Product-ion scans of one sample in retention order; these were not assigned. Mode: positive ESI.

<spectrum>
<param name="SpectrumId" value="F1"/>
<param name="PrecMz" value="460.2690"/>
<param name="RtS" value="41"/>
<masses>69.0335 91.0556 107.0853 115.0542 117.0702 119.0864 129.0546 133.0667 135.0800 147.0667 281.1356 295.1138 397.2068 413.9021 415.2099 443.2158 460.2695</masses>
<heights>1 1 1 1 1 39 2 1 11 1 7 1 2 1 63 1 100</heights>
</spectrum>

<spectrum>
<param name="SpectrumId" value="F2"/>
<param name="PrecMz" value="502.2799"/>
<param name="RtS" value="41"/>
<masses>70.0680 88.0769 88.1134 119.0863 135.0797 281.1411 415.2107 415.2412 485.3907 502.2808</masses>
<heights>1 17 11 7 2 2 14 1 1 100</heights>
</spectrum>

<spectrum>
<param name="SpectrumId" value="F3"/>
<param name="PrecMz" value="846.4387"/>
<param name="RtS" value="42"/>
<masses>119.0848 135.0806 281.1376 415.2121 432.2379 453.1660 846.4380</masses>
<heights>11 2 5 100 44 1 29</heights>
</spectrum>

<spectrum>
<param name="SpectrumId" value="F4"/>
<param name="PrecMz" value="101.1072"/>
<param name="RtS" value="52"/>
<masses>55.0559 56.0622 59.0623 60.0476 82.9983 83.0896 84.0910</masses>
<heights>47 95 50 2 6 3 100</heights>
</spectrum>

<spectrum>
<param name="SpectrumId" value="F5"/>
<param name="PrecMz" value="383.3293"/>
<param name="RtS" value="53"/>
<masses>59.0651 98.9777 107.0476 121.1065 133.1047 147.0859 147.1124 228.0666 247.2460 258.1256 259.1330 262.9336 262.9668 263.1144 263.1293 263.1392 267.0727 280.0902 281.0784 294.1057 294.1199 322.9778 323.0000 323.1528 325.2836 325.2945 337.1138 337.1389 339.1685 347.0358 366.2889 383.3309</masses>
<heights>3 2 1 4 2 1 1 1 8 1 1 4 1 2 7 2 1 2 2 2 4 2 8 2 6 2 24 2 4 9 8 100</heights>
</spectrum>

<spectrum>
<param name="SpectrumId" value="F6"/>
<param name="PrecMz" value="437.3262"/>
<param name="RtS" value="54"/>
<masses>119.0841 121.1104 185.0846 219.1708 256.9641 316.9847 339.2322 357.2436 377.1627 377.1983 403.3105 437.3208</masses>
<heights>6 6 12 13 100 15 5 5 11 11 17 54</heights>
</spectrum>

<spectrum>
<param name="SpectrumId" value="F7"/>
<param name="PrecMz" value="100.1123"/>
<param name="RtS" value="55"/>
<masses>53.0426 55.0578 83.0878 100.1146</masses>
<heights>5 100 76 62</heights>
</spectrum>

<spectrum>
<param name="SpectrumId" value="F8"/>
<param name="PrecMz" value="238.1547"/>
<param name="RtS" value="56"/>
<masses>84.0839 137.0359 154.0562 160.0352 196.1418 238.1537</masses>
<heights>24 5 16 11 54 100</heights>
</spectrum>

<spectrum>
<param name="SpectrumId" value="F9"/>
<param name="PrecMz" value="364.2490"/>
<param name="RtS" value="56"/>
<masses>70.0685 88.0772 88.1140 91.0551 100.1138 159.1125 181.0992 219.1466 241.0269 245.1541 281.1520 303.0249 347.1244 364.2518</masses>
<heights>3 29 100 10 11 3 7 2 2 3 4 4 14 56</heights>
</spectrum>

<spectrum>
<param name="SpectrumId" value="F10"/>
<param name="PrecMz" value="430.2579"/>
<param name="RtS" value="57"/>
<masses>88.0767 88.1131 100.1126 413.2285 430.2519</masses>
<heights>76 100 19 3 97</heights>
</spectrum>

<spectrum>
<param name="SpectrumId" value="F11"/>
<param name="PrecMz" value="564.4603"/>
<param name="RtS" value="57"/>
<masses>59.0630 86.0999 100.1141 104.1040 146.9808 252.1277 381.2257 385.2875 399.1696 399.1865 443.9761 504.2292 504.3274 505.2315 505.3311 547.3413 564.4575</masses>
<heights>4 2 31 2 6 5 2 2 3 3 3 4 15 100 11 4 74</heights>
</spectrum>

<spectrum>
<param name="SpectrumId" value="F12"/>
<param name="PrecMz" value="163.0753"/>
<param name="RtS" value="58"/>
<masses>50.0164 51.0265 77.0404 103.9560 105.0349 163.0782</masses>
<heights>5 6 56 7 100 94</heights>
</spectrum>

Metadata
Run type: pooled QC
Method: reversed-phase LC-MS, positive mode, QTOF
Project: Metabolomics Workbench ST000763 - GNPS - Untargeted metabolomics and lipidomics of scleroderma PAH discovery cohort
